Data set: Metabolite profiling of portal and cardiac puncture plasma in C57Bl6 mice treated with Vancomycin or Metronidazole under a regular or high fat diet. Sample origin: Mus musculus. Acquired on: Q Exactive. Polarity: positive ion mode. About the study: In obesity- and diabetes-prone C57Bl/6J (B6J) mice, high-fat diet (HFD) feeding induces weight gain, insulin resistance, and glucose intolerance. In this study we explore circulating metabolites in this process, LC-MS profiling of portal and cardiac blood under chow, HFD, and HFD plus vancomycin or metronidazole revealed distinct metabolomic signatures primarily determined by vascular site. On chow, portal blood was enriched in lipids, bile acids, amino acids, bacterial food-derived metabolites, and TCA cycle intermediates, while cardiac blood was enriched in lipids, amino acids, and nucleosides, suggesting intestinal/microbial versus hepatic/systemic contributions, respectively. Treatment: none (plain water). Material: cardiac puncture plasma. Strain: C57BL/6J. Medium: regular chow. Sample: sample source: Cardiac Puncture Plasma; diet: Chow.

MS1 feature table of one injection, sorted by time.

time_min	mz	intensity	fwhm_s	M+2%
5.14	307.024	2.6e5	6	-
5.15	573.404	4.3e5	8	-
5.15	284.205	3.4e5	14	-
5.16	219.025	3.2e5	5	-
5.16	264.132	3.1e5	22	-
5.16	256.067	2.8e5	4	-
5.16	240.151	1.9e5	12	-
5.16	204.055	4.4e5	5	-
5.16	602.425	3.9e5	9	-
5.16	328.230	3.5e5	7	-
5.17	263.072	7.6e5	10	-
5.17	300.199	2.4e6	7	-
5.17	256.174	6.3e5	25	-
5.18	682.478	3.1e5	7	-
5.18	544.886	2.3e5	6	-
5.18	305.155	1.9e5	6	-
5.18	342.137	4.3e5	2	-
5.19	74.096	2.0e6	3	-
5.19	130.158	1.0e6	11	-
5.19	166.071	5.4e5	5	-
5.19	573.906	2.8e5	7	-
5.19	358.241	1.9e5	5	-
5.19	298.112	1.4e6	6	-
5.19	283.173	1.2e6	8	-
5.19	320.094	5.4e5	5	-
5.20	116.070	2.1e5	5	-
5.21	280.148	2.0e6	6	-
5.21	103.050	6.8e5	7	-
5.21	74.096	2.2e6	2	-
5.21	235.091	4.9e5	7	-
5.21	240.179	3.6e5	59	-
5.21	653.960	2.6e5	7	-
5.22	682.979	2.0e5	8	-
5.23	653.458	3.9e5	7	-
5.23	544.384	3.2e5	7	-
5.23	505.387	2.3e5	4	-
5.24	624.939	2.7e5	7	-
5.24	505.889	1.9e5	2	-
5.24	223.987	2.3e5	67	-
5.25	273.046	1.2e6	8	-
5.25	238.092	5.8e5	6	-
5.25	178.089	4.5e5	5	-
5.26	624.437	3.9e5	7	-
5.27	196.153	3.3e5	21	-
5.27	114.091	3.2e5	19	-
5.28	83.060	9.6e5	26	-
5.28	260.073	9.3e5	12	-
5.28	167.073	5.8e5	5	-
5.28	595.919	2.6e5	7	-
5.28	515.363	2.0e5	9	-
5.29	130.158	1.0e6	7	-
5.29	257.111	2.9e5	5	-
5.30	80.020	1.1e6	3	-
5.31	595.417	3.6e5	8	-
5.32	233.062	6.3e5	7	-
5.32	704.491	2.5e5	9	-
5.33	550.626	1.8e6	4	9
5.33	675.972	2.4e5	9	-
5.33	529.043	1.9e5	2	-
5.34	130.158	1.0e6	1	-
5.34	277.087	8.9e5	7	-
5.35	80.020	8.5e5	2	-
5.35	158.026	1.2e6	53	-
5.35	522.594	3.3e5	4	-
5.35	296.043	2.3e5	19	-
5.35	267.135	2.0e5	6	-
5.36	675.470	3.2e5	8	-
5.36	566.396	2.7e5	8	-
5.36	222.078	2.1e5	9	-
5.37	74.096	2.3e6	9	-
5.37	211.043	3.2e5	12	-
5.37	244.060	2.9e5	6	-
5.38	216.084	7.5e5	78	-
5.39	190.049	1.1e6	3	-
5.39	646.450	3.8e5	7	-
5.39	130.158	1.1e6	5	-
5.39	527.400	2.7e5	3	-
5.39	130.049	2.2e5	8	-
5.40	220.062	5.6e5	7	-
5.41	74.096	2.3e6	12	-
5.41	696.644	6.6e5	4	15
5.41	81.025	2.1e5	3	-
5.41	726.504	2.2e5	7	-
5.42	173.077	2.7e5	20	-
5.42	265.153	1.9e5	5	-
5.42	668.614	7.9e5	3	15
5.42	340.100	4.9e5	7	-
5.42	203.034	3.8e5	4	-
5.44	640.583	3.6e5	4	-
5.44	201.983	1.4e6	5	10
5.44	617.429	3.7e5	6	-
5.45	81.025	1.9e5	3	-
5.45	183.112	7.5e5	4	-
5.45	260.051	2.4e5	5	-
5.45	617.931	2.0e5	7	-
5.46	708.142	1.2e6	4	14
5.46	155.053	9.0e5	3	-
5.46	248.062	8.0e5	3	-
5.46	465.166	3.1e5	3	34
5.46	141.003	2.5e5	6	-
5.47	215.092	1.8e6	78	-
5.47	451.154	3.8e5	3	-
5.47	205.067	1.5e6	10	-
5.47	222.096	9.5e5	13	-
5.47	181.052	8.2e5	5	4
5.47	312.128	4.1e5	3	-
5.47	226.109	3.1e5	5	-
5.47	588.410	2.0e5	9	-
5.48	697.483	2.9e5	6	-
5.48	140.106	2.7e5	10	-
5.49	112.050	3.5e5	5	-
5.49	226.081	2.3e6	4	-
5.49	204.086	1.3e6	13	-
5.49	774.536	1.4e6	3	-
5.50	772.520	2.7e5	3	-
5.51	752.552	1.7e6	3	-
5.51	125.070	5.0e5	5	-
5.51	762.536	3.0e5	3	-
5.51	668.965	2.0e5	8	-
5.52	524.371	2.1e5	7	-
5.53	327.199	2.7e5	6	-
5.53	668.463	2.6e5	8	-
5.53	83.168	2.1e5	3	-
5.53	505.024	2.1e5	5	-
5.54	136.061	2.5e6	2	-
5.54	549.413	2.8e5	3	-
5.54	159.112	2.7e5	5	-
5.54	344.225	1.9e6	6	-
5.54	790.531	1.9e6	3	-
5.54	724.522	1.5e6	3	-
5.54	214.084	2.6e5	2	-
5.55	722.506	4.3e5	3	-
5.55	387.355	2.3e5	3	-
5.56	360.336	1.1e6	4	33
5.56	186.075	4.1e5	12	-
5.56	428.246	2.7e5	10	-
5.57	388.391	4.6e5	3	-
5.57	385.086	1.7e6	4	9
5.57	780.581	7.3e5	8	-
5.57	782.598	5.8e5	5	-
5.58	639.442	2.4e5	8	-
5.58	754.567	1.0e6	3	-
5.58	84.945	3.3e5	3	-
5.58	341.096	2.4e5	3	-
5.58	84.943	2.2e5	3	-
5.58	750.536	2.4e6	3	-
5.58	267.153	5.8e5	7	-
5.59	762.499	2.5e5	3	-
5.59	80.024	8.5e5	2	-
5.60	728.553	7.4e5	4	-
5.60	740.516	2.6e6	3	-
5.60	726.537	6.3e5	3	-
5.60	342.370	2.0e5	3	-
5.61	738.501	5.4e5	3	-
5.61	771.564	2.0e5	4	-
5.62	700.521	7.8e5	3	-
5.62	276.068	7.5e5	4	5
5.62	745.492	3.1e5	3	15
5.62	756.581	2.3e5	6	-
5.62	719.496	2.1e5	7	-
5.62	164.073	1.9e5	4	-
5.63	742.532	2.0e6	3	-
5.64	758.598	6.0e5	4	-
5.64	366.289	5.5e5	4	38
5.65	173.091	1.0e6	4	-
5.65	155.081	2.5e5	7	-
5.65	520.034	2.0e5	7	-
5.65	393.308	1.9e5	3	-
5.65	185.127	8.2e5	4	-
5.65	731.571	5.8e5	4	-
5.65	690.475	2.5e5	6	-
5.65	760.612	2.0e5	4	-
5.66	226.142	8.2e5	7	-
5.66	80.024	9.7e5	1	-
5.66	732.583	4.4e5	4	13
5.66	348.324	2.3e5	6	-
5.67	730.568	1.3e6	4	-
5.67	610.421	2.5e5	6	-
5.67	519.700	2.7e5	6	-
5.67	714.501	2.0e5	3	-
5.68	428.186	4.3e5	5	-
5.68	571.425	2.8e5	4	-
5.68	270.314	6.2e5	4	-
5.68	702.537	4.4e5	3	-
5.68	677.241	3.1e5	6	-
5.68	704.552	2.2e5	3	-
5.71	130.158	1.1e6	3	-
5.71	496.204	2.8e5	9	-
5.71	495.212	2.4e6	4	5
5.71	340.355	1.8e6	5	-
5.71	254.158	3.0e5	12	-
5.73	374.339	4.2e5	4	16
5.73	130.158	1.3e6	1	-
5.74	361.271	2.6e5	4	-
5.74	468.438	5.3e5	3	-
5.74	262.178	3.7e5	7	-
5.74	167.073	1.9e5	5	-
5.74	335.092	2.8e5	6	-
5.75	500.352	1.9e5	6	-
5.75	130.158	1.6e6	1	-
5.75	157.060	4.9e5	4	-
5.76	256.298	2.6e5	4	-
5.76	242.283	2.0e5	4	-
5.76	162.075	2.2e5	4	-
5.78	300.287	2.7e5	3	-
5.78	444.402	1.9e5	3	-
5.79	74.096	2.9e6	13	-
5.79	173.091	1.5e6	2	-
5.79	440.407	1.1e6	3	4
5.79	314.339	2.1e5	3	-
5.79	515.207	1.8e5	3	-
5.79	516.191	1.1e6	5	-
5.79	280.088	2.1e5	6	-
5.80	346.308	1.8e6	4	3
5.80	258.107	6.7e5	5	-
5.80	312.324	4.3e5	6	-
5.80	615.175	3.1e5	3	-
5.80	112.050	7.6e5	4	-
5.80	155.081	4.0e5	5	-
5.80	286.308	3.4e5	3	-
5.80	342.137	2.2e5	2	-
5.81	74.096	2.8e6	1	-
5.81	139.049	3.6e5	1	-
5.81	534.375	1.9e5	7	-
5.81	130.158	2.9e6	3	-
5.81	126.054	2.2e5	58	-
5.82	228.267	1.9e6	4	-
5.82	173.091	1.8e6	3	-
5.82	416.370	6.4e5	3	-
5.82	214.252	2.6e5	5	-
5.82	342.370	9.4e5	4	-
5.82	517.194	3.1e5	5	-
5.82	270.314	2.3e5	3	-
5.82	340.391	1.2e6	3	-
5.82	593.438	3.2e5	4	-
5.82	259.200	2.3e5	5	-
5.83	388.251	1.5e6	5	-
5.84	136.042	3.4e5	4	-
5.84	372.241	2.8e5	3	-
5.84	389.255	2.4e5	5	-
5.85	358.225	2.7e5	3	-
5.85	166.071	2.9e6	4	-
5.85	515.028	1.9e5	6	-
5.86	188.053	3.9e5	3	-
5.86	272.256	7.8e5	3	-
5.86	258.277	9.6e5	3	-
5.87	198.184	4.8e5	74	-
5.87	312.360	9.1e5	3	2
5.87	242.283	3.5e5	3	-
5.87	388.339	3.0e5	3	-
5.88	472.272	6.4e5	7	5
5.88	244.077	1.0e6	4	-
5.88	186.221	8.7e5	4	-
5.88	300.287	3.2e5	3	-
5.88	211.043	1.9e5	7	-
5.88	364.119	1.9e5	2	-
5.89	203.052	8.1e5	3	-
5.89	318.277	4.3e5	4	-
5.89	328.318	2.2e5	4	-
5.89	200.236	1.6e6	3	-
5.89	169.075	2.3e5	3	-
5.90	122.096	3.7e5	63	-
5.90	495.680	2.0e5	6	-
5.91	245.184	7.4e5	6	-
5.91	342.137	3.4e5	1	-
5.91	364.119	2.9e5	1	-
5.91	348.323	7.1e5	5	-
5.91	246.093	2.6e5	4	-
5.93	570.116	1.4e6	3	14
5.93	226.142	1.2e6	7	-
5.93	428.371	5.1e5	3	-
5.93	323.194	3.2e5	4	-
5.94	284.329	9.9e5	3	-
5.94	216.031	8.8e5	4	4
5.94	416.371	3.8e5	3	-
5.94	135.101	2.3e5	69	-
5.95	230.246	2.3e6	3	1
5.95	615.952	2.4e5	3	-
5.95	529.703	2.0e5	5	-
5.95	231.169	1.2e6	5	-
5.95	158.026	1.1e6	25	-
5.95	331.037	3.6e5	4	-
5.95	459.200	2.2e5	3	-
5.96	615.450	3.0e5	3	-
5.97	369.136	1.9e5	3	-
5.98	172.205	2.2e5	3	-
5.98	87.055	2.5e5	27	-
5.98	278.246	2.4e5	3	-
5.98	474.253	1.8e5	3	-
5.99	217.153	3.0e6	5	-
5.99	339.204	5.7e5	3	-
5.99	124.086	4.5e5	17	-
5.99	153.057	4.1e5	2	-
5.99	150.054	2.4e5	3	-
5.99	156.032	3.6e5	5	-
5.99	314.303	2.9e5	3	-
6.01	509.158	1.1e6	4	-
6.01	218.047	1.0e6	4	-
6.01	320.292	2.1e5	4	-
6.03	374.324	7.5e5	3	-
6.03	182.189	3.7e5	3	-
6.03	282.047	3.0e5	5	-
6.03	630.165	2.5e5	3	-
6.04	353.220	1.7e6	3	4
6.04	202.215	6.5e5	3	-
6.04	465.811	5.8e5	3	86
6.04	186.221	4.8e5	4	-
6.04	463.813	1.9e5	3	-
6.05	195.148	2.0e5	4	-
6.06	81.017	1.2e6	3	-
6.06	409.063	9.7e5	3	-
6.06	425.037	4.4e5	3	-
6.06	773.154	3.7e5	2	-
6.06	306.240	2.0e5	3	-
6.06	157.169	2.6e5	3	-
6.06	295.285	2.4e5	3	-
6.06	246.093	1.9e5	3	-
6.07	544.713	1.9e5	2	-
6.07	302.212	1.1e6	3	-
6.07	163.132	7.1e5	72	-
6.07	231.115	7.0e5	66	-
6.08	124.086	4.7e5	3	-
6.08	637.463	2.6e5	3	-
6.09	140.070	3.4e5	4	-
6.09	228.267	6.1e5	3	-
6.10	250.078	1.6e6	5	-
6.10	204.141	6.4e5	4	-
6.10	202.052	5.0e5	4	-
6.11	432.277	1.2e6	5	4
6.11	228.096	2.1e6	4	-
6.11	300.197	1.2e6	3	4
6.11	80.024	5.6e5	8	-
6.11	124.086	4.8e5	6	-
6.11	628.324	3.2e5	4	-
6.11	430.227	7.1e5	3	-
6.12	131.162	1.2e6	2	-
6.12	477.168	4.9e5	3	-
6.12	171.148	4.7e5	73	-
6.12	300.287	4.0e5	3	-
6.12	274.089	2.2e5	3	-
6.12	457.191	2.1e5	3	-
6.13	113.053	3.1e5	4	-
6.14	136.075	2.6e5	3	-
6.14	223.106	3.0e6	4	-
6.14	173.106	6.2e5	3	-
6.14	201.112	4.8e5	3	-
6.14	199.062	2.8e5	5	-
6.14	517.302	2.8e5	5	-
6.14	206.080	2.7e5	3	-
6.14	171.185	2.3e5	32	-
6.14	75.099	2.2e5	24	-
6.15	391.281	2.5e5	65	-
6.15	521.254	1.9e5	4	-
6.15	102.127	8.3e5	30	-
6.15	101.070	4.6e5	17	-
6.15	173.078	3.5e5	6	-
6.15	217.103	2.3e5	7	-
6.15	292.225	2.3e5	3	-
6.15	390.654	2.2e5	3	-
6.15	516.299	1.0e6	6	-
6.16	146.980	1.4e6	21	-
6.17	264.078	2.5e6	3	5
6.17	280.073	5.3e5	3	-
6.17	104.061	3.9e5	1	-
6.17	124.075	2.4e5	3	-
6.17	221.044	2.2e5	3	-
6.17	143.154	1.9e5	32	-
6.18	126.021	8.2e5	1	-
6.18	79.022	2.7e5	2	-
6.18	132.047	2.6e5	3	-
6.18	139.122	2.0e5	21	-
6.19	277.087	9.7e5	3	-
6.19	86.060	9.0e5	3	-
6.19	365.103	7.9e5	2	-
6.19	274.181	5.4e5	3	-
6.19	338.084	3.2e5	5	-
6.19	79.023	3.0e5	2	-
6.19	120.065	1.8e5	3	-
6.19	344.124	1.8e5	1	-
6.19	253.116	5.1e5	2	-
6.19	144.981	2.4e6	24	-
6.19	232.062	1.3e6	3	-
6.19	474.202	5.5e5	2	-
6.19	353.097	2.9e5	2	-
6.20	354.135	6.7e5	2	-
6.20	78.045	6.3e5	1	-
6.20	103.053	2.6e6	2	-
6.20	343.121	1.0e6	2	-
6.20	189.122	7.3e5	3	-
6.20	544.240	6.8e5	2	-
6.20	203.991	6.0e5	1	-
6.20	247.080	5.6e5	1	-
6.21	203.999	8.6e5	3	-
6.21	369.381	2.0e6	2	-
6.22	144.080	1.0e6	4	-
6.22	418.131	4.0e5	2	-
6.22	230.043	1.5e6	4	-
6.23	107.048	6.3e5	5	-
6.23	78.045	1.5e6	2	-
6.23	208.042	1.3e6	3	-
